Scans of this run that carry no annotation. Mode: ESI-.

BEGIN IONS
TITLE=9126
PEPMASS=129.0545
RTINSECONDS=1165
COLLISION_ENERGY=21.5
60.597 16
65.738 17
70.779 100
82.262 18
85.028 28
99.924 21
108.168 18
END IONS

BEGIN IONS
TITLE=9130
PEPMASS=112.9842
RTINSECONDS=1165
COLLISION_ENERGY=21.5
68.994 100
112.984 9
END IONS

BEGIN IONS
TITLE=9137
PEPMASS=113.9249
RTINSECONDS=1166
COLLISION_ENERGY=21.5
68.994 100
69.998 94
97.930 12
113.925 91
END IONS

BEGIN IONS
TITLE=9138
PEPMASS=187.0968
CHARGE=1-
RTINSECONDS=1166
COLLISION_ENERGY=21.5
65.947 4
71.102 13
99.924 6
113.924 5
125.096 45
142.897 13
143.898 15
158.891 23
159.893 28
187.097 100
END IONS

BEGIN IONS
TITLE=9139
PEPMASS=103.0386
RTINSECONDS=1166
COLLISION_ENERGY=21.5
57.033 100
59.049 31
80.875 10
100.924 34
103.039 27
END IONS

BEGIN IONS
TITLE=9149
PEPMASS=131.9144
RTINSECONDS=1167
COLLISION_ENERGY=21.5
70.037 11
70.041 9
99.924 14
100.932 6
115.919 100
END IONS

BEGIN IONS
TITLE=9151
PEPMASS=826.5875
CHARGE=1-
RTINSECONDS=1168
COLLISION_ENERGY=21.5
100.932 21
115.919 38
158.974 100
END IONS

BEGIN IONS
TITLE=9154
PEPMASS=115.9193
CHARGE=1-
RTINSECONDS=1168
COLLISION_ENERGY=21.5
99.924 12
115.919 100
END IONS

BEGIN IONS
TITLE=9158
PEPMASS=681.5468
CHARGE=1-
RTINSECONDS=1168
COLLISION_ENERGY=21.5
235.170 100
END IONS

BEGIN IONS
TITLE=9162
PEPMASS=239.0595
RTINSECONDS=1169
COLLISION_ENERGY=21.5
154.063 7
195.139 42
205.213 8
206.942 16
223.028 100
END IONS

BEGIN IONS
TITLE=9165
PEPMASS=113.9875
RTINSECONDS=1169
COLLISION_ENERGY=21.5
68.994 100
69.998 96
97.930 7
113.988 19
END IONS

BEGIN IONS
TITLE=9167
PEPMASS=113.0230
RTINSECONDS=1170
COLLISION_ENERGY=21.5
68.994 100
END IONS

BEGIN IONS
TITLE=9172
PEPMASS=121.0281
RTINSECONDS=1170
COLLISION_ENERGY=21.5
60.438 2
70.584 11
70.588 10
75.608 3
102.790 3
107.099 3
121.028 100
END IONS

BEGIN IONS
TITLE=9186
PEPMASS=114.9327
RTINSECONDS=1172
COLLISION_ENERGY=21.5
68.994 44
97.930 10
99.924 71
114.933 100
END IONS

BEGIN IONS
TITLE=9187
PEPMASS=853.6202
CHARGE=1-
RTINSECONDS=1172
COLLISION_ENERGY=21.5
72.018 54
277.217 96
401.093 65
408.291 70
470.959 71
508.291 90
789.223 61
853.613 100
END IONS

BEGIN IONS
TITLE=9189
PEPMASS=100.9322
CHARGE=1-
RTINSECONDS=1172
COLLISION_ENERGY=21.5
70.890 4
70.893 1
83.930 1
100.932 100
END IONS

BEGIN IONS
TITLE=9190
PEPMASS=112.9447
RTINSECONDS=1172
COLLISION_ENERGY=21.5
68.994 100
END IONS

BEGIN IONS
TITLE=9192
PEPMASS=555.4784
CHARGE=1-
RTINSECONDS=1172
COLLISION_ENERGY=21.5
61.721 6
71.158 8
71.162 7
100.777 3
113.515 3
137.319 3
157.209 3
314.227 3
511.490 7
555.479 100
END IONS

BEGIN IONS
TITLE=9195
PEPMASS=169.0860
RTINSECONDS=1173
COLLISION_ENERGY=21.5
70.945 15
70.949 28
71.049 10
125.096 100
169.087 33
END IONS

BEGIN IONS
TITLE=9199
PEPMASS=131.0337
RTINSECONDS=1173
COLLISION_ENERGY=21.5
53.084 11
77.920 11
87.044 52
99.924 55
113.925 100
131.034 17
END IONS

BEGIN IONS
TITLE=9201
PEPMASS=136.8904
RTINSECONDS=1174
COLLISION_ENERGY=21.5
56.940 4
93.033 18
93.044 16
136.891 100
END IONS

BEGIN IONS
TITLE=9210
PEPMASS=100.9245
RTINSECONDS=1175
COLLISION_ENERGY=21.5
99.924 39
100.925 43
100.932 100
100.944 15
101.023 1
END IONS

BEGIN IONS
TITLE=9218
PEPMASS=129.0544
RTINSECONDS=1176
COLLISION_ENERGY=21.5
50.636 21
55.102 28
71.153 37
71.159 100
71.163 44
85.028 59
85.421 24
122.819 28
129.055 30
END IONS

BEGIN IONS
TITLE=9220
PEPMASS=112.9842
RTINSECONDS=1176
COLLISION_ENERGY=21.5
68.994 100
112.984 10
END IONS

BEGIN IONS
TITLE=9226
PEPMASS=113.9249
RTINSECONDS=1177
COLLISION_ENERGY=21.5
59.049 5
68.994 100
69.998 98
97.930 9
113.925 54
END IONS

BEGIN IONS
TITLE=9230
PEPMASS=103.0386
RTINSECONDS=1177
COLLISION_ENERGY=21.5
57.033 100
59.049 28
100.925 20
103.039 30
END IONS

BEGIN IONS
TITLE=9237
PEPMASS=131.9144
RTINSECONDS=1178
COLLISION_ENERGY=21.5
70.778 15
99.924 14
100.932 4
115.919 100
END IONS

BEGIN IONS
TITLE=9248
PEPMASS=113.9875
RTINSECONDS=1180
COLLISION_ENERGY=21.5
68.994 100
69.895 25
69.998 100
97.930 4
113.988 19
END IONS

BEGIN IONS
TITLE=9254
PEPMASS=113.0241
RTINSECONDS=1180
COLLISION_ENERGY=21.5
68.994 100
END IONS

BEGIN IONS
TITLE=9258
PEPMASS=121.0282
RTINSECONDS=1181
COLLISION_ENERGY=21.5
54.501 4
58.466 4
70.657 29
71.238 4
75.240 4
81.296 4
98.765 4
105.098 4
121.028 100
END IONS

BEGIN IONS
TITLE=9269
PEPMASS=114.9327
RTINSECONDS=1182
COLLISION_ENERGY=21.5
63.990 6
68.994 92
97.930 8
99.924 68
114.933 100
END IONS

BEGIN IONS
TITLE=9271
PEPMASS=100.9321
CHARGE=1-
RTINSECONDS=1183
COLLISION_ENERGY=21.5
53.037 1
70.104 1
70.886 2
70.890 7
74.012 1
100.932 100
END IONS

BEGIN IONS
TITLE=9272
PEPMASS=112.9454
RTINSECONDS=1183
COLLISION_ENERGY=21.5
68.994 100
END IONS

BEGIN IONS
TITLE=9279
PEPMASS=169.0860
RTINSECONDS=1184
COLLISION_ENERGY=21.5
69.051 100
69.055 15
125.096 68
169.086 27
END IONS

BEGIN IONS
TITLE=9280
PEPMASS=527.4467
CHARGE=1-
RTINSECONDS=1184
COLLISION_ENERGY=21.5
144.889 2
161.018 2
182.868 2
207.026 2
527.447 100
END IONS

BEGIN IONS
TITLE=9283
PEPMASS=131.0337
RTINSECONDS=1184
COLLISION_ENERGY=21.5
63.987 17
85.064 19
87.044 100
98.994 16
99.924 49
113.925 71
131.033 33
END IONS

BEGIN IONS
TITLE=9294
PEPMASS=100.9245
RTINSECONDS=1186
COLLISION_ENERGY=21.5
99.924 39
100.890 1
100.925 49
100.932 100
101.023 2
END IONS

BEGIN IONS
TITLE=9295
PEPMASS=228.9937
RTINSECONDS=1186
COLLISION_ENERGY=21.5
60.087 13
112.984 44
178.926 16
182.988 100
196.915 66
216.886 14
END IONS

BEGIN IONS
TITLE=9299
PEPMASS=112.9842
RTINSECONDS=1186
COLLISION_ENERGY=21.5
68.994 100
112.984 10
END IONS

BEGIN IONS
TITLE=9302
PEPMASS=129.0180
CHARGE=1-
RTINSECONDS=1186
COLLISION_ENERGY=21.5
71.010 100
71.014 84
85.028 85
112.003 34
129.019 58
END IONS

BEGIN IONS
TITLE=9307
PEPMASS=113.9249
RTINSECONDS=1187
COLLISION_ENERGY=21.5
59.049 4
68.994 100
69.998 100
97.930 5
113.925 55
END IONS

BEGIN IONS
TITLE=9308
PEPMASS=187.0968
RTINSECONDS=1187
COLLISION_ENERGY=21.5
115.919 6
125.096 48
142.897 14
143.898 18
158.892 18
159.893 28
187.097 100
END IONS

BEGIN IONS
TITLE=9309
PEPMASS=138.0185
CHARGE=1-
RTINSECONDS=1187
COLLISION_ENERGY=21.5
51.267 4
58.455 4
58.492 4
61.387 4
70.275 38
97.811 5
108.020 12
112.735 4
138.018 100
END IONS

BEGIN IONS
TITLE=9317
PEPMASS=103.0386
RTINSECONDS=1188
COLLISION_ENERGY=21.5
57.033 100
59.049 22
100.924 18
103.039 29
END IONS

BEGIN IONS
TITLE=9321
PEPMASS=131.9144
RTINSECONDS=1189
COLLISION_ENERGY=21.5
70.584 8
70.589 7
99.924 12
100.932 8
115.919 100
END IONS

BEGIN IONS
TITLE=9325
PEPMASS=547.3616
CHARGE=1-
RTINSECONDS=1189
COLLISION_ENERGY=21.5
68.994 11
112.984 100
324.268 5
END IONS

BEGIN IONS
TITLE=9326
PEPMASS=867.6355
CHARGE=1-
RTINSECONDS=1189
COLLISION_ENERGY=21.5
103.870 81
109.984 84
226.228 80
233.798 76
293.778 81
394.115 87
442.537 92
612.073 100
756.447 99
796.364 92
END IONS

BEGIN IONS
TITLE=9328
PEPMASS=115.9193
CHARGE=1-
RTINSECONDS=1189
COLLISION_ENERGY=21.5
99.924 11
115.919 100
END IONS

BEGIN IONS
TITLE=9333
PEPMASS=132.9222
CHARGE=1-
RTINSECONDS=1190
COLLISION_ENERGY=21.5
100.932 6
115.919 100
116.919 4
132.922 20
END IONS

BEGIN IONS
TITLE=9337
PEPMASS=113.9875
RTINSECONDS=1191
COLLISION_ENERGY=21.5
68.994 100
69.998 96
71.049 8
97.930 9
113.988 19
END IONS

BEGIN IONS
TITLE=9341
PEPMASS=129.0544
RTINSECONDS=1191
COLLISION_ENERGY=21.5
85.028 100
99.924 87
129.055 85
END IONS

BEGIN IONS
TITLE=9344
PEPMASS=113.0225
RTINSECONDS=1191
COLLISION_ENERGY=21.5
68.994 100
END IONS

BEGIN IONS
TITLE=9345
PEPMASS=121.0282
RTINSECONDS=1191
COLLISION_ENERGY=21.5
70.029 26
70.033 7
79.963 3
121.028 100
END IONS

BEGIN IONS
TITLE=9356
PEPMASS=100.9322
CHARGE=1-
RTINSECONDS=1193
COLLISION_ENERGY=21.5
72.053 1
100.932 100
END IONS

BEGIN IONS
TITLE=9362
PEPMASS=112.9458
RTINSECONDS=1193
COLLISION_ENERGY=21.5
68.994 100
END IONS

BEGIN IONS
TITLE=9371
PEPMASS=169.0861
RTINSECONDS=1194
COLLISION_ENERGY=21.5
54.912 7
97.263 7
97.268 17
105.705 6
125.096 100
147.402 7
169.086 28
END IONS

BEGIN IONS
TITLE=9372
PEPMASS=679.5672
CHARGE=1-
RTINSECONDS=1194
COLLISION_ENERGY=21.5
264.126 2
512.687 2
590.821 1
637.098 2
679.567 100
END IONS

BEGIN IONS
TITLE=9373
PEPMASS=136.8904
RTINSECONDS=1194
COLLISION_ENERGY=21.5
54.983 4
93.033 31
93.044 11
136.890 100
END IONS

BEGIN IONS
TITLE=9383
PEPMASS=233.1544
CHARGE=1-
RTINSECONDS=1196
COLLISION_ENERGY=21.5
83.049 2
83.964 1
90.966 1
129.086 1
156.827 1
159.893 2
188.941 2
200.939 3
201.941 3
233.154 100
END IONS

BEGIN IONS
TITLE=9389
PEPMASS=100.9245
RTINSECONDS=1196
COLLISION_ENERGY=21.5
99.924 31
100.902 1
100.925 44
100.932 100
100.944 15
100.966 1
END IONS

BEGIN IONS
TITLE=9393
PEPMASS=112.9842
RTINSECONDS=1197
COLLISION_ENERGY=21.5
68.994 100
112.984 11
END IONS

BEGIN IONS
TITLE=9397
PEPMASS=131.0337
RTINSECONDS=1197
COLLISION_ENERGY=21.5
75.045 12
87.044 59
99.924 54
113.925 100
131.034 27
END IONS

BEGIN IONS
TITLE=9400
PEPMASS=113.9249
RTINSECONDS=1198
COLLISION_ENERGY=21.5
68.994 100
69.998 92
97.930 10
113.925 79
END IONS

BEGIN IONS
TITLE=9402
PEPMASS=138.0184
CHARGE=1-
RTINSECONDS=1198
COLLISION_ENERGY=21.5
100.107 4
108.020 8
116.984 5
138.018 100
END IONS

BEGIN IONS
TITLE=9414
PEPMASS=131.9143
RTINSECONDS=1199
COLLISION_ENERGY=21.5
70.588 8
99.924 11
100.932 7
115.919 100
END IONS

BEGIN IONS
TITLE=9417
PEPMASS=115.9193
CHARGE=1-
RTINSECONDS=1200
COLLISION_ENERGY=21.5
99.924 11
115.919 100
END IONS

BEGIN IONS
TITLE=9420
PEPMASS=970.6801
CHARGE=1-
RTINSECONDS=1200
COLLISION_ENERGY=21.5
68.994 12
112.984 100
END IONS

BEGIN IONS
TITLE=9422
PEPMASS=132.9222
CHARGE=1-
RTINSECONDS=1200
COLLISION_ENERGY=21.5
100.932 6
115.919 100
116.919 4
132.922 20
END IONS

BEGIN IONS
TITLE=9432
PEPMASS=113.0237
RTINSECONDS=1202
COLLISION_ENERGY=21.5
68.994 100
END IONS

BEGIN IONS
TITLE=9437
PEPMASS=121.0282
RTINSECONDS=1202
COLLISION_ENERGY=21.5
62.844 3
65.594 3
69.913 3
71.156 8
71.160 10
103.593 3
121.028 100
END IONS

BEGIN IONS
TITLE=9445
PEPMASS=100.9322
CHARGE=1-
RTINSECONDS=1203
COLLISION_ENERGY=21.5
81.116 1
100.932 100
END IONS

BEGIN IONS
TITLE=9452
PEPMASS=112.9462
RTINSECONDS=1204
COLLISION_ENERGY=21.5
68.994 100
END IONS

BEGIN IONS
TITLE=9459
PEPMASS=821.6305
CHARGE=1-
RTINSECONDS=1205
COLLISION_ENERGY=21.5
97.930 3
112.984 4
165.109 3
182.035 3
219.175 12
229.147 4
459.384 22
585.453 50
590.682 3
821.630 100
END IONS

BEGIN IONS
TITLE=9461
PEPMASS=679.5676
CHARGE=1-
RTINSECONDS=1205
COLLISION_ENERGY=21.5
51.081 1
78.093 1
205.160 2
411.901 1
436.954 1
679.567 100
END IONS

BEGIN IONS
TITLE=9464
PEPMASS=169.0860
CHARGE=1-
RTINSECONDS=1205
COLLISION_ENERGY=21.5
71.049 9
96.950 6
123.080 7
125.059 9
125.096 100
150.034 6
169.086 26
END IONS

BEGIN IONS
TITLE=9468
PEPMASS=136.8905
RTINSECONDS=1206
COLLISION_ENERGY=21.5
69.072 3
93.033 16
93.044 14
97.127 4
122.937 4
136.891 100
END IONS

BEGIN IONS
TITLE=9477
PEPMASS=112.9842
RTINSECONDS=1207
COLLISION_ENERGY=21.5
68.994 100
112.984 10
END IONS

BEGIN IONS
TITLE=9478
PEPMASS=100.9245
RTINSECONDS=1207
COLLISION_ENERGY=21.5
70.087 2
93.032 1
100.925 100
END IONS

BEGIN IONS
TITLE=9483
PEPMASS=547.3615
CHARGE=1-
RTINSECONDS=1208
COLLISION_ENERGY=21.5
68.994 6
112.984 100
265.067 4
364.230 4
390.166 4
END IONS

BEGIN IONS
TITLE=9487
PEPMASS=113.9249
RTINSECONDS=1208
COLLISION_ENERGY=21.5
68.994 100
69.998 84
97.930 10
113.925 78
END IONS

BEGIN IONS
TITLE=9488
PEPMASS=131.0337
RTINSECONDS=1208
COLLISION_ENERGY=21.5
87.044 47
99.924 73
113.925 100
END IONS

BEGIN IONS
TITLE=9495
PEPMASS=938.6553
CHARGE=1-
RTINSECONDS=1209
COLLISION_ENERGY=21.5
68.994 13
112.984 100
END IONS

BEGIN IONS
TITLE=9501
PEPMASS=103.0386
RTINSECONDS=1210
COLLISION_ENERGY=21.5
57.033 100
59.049 27
100.924 21
103.038 34
END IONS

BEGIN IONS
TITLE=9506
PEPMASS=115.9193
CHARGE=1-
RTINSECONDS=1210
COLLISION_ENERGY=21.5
70.395 2
99.924 11
115.919 100
END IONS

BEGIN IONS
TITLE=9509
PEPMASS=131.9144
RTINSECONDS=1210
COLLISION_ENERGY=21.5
99.924 12
100.932 7
115.919 100
END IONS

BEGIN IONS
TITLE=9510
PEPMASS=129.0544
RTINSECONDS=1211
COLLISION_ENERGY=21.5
53.995 23
71.150 31
71.158 100
71.161 38
72.561 26
75.592 25
85.028 32
101.808 27
104.783 24
END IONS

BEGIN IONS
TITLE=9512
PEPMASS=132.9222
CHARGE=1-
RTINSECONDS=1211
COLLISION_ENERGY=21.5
100.932 6
115.919 100
132.922 21
END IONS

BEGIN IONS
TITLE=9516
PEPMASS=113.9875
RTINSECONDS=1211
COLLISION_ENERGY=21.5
68.994 100
69.998 85
71.049 9
97.930 9
113.988 18
END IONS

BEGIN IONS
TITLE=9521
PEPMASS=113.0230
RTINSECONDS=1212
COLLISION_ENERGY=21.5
68.994 100
END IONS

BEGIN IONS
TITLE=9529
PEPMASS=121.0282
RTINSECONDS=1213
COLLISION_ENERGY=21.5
85.903 3
88.878 3
121.028 100
END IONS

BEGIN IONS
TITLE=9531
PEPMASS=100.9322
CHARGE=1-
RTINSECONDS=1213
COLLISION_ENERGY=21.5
53.918 1
57.014 1
62.899 1
100.932 100
END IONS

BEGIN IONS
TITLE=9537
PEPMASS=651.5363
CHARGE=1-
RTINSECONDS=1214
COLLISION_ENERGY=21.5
102.935 3
362.357 4
635.616 4
636.347 4
636.512 10
651.536 100
END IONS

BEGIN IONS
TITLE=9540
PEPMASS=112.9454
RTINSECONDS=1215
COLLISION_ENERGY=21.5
68.994 100
END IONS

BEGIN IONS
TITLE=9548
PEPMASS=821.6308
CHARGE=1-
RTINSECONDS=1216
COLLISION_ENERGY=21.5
219.173 8
219.280 7
459.383 18
558.464 6
585.454 45
618.580 4
648.312 4
821.631 100
END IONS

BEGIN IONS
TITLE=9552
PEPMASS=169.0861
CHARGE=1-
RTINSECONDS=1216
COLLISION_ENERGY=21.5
125.096 100
151.820 7
169.086 42
END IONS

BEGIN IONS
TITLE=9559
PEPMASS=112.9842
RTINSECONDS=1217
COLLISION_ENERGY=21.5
68.994 100
112.984 9
END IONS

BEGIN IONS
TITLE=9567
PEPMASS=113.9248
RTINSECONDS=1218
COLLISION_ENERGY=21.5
68.994 100
69.998 92
97.930 4
113.925 45
END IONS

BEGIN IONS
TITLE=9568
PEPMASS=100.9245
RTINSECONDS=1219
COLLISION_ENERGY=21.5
70.031 4
100.925 100
END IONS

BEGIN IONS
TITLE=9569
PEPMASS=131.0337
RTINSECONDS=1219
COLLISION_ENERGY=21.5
70.962 100
85.064 27
87.044 61
99.924 51
113.925 75
131.034 38
END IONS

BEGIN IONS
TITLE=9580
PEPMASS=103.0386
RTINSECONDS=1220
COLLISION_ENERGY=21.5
57.033 100
59.049 24
77.007 8
100.925 14
103.039 26
END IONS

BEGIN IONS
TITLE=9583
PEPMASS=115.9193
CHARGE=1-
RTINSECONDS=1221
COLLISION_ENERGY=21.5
97.930 1
99.924 11
100.925 1
115.919 100
END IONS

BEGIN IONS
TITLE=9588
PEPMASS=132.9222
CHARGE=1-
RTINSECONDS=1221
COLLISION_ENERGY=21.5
70.040 9
100.932 6
115.919 100
116.920 4
132.922 19
END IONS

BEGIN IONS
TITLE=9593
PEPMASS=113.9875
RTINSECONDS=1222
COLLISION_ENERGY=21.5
59.049 4
68.994 100
69.998 77
71.048 9
113.988 16
END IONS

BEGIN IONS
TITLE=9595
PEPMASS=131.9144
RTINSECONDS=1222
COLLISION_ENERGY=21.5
69.972 32
99.924 14
100.932 7
115.919 100
END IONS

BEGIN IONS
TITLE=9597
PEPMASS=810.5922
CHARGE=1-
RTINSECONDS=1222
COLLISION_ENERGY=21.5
100.932 13
115.919 39
158.974 100
END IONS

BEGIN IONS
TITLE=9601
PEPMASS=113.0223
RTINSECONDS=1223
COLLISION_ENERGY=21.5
68.994 100
END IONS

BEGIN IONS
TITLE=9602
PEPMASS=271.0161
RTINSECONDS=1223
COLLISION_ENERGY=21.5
60.021 9
65.046 9
112.984 100
144.115 10
END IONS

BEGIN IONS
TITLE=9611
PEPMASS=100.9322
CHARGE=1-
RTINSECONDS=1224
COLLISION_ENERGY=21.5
99.924 32
100.925 45
100.932 100
100.944 15
100.966 1
END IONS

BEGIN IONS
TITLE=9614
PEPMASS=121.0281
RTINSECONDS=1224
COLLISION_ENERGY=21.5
60.294 3
65.150 3
70.671 4
71.155 6
71.159 14
73.920 3
76.332 3
81.678 4
94.246 3
121.028 100
END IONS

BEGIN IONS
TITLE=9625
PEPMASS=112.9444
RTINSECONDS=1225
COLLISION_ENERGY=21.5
68.994 100
END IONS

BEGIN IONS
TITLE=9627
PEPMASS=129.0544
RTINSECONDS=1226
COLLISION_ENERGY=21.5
92.870 63
97.855 65
99.924 100
129.054 78
END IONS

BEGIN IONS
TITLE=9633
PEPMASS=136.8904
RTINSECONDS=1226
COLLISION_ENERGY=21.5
84.975 5
93.033 18
93.044 13
136.891 100
END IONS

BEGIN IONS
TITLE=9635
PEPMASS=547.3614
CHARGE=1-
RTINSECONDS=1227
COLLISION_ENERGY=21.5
68.994 9
112.984 100
287.776 4
420.173 5
END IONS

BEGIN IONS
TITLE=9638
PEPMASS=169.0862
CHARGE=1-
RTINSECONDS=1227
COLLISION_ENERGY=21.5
54.072 9
71.049 9
103.075 8
125.060 11
125.096 100
139.970 7
169.086 54
END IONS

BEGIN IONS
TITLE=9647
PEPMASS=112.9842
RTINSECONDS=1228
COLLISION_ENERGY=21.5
68.994 100
112.984 10
END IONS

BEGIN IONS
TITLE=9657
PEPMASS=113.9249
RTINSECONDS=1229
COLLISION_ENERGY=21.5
68.994 100
69.998 93
97.930 11
113.925 85
END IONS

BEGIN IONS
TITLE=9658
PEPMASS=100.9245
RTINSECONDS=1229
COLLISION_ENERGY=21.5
89.022 2
100.925 100
END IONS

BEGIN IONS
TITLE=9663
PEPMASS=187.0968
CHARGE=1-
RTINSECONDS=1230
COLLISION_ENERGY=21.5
99.924 6
113.925 8
114.932 4
125.096 50
142.897 18
143.898 24
158.892 32
159.893 50
187.097 100
END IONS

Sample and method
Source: Solanum lycopersicum
Instrument: Thermo Q Exactive Plus Orbitrap
Preparation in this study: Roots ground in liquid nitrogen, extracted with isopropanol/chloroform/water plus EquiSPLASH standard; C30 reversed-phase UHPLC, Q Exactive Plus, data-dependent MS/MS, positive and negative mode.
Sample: method: C30 reversed phase, negative mode; strain: Moneymaker; treatment: hypoxia (48 h waterlogging); extract: isopropanol/chloroform/methanol lipid extraction; material: roots
Data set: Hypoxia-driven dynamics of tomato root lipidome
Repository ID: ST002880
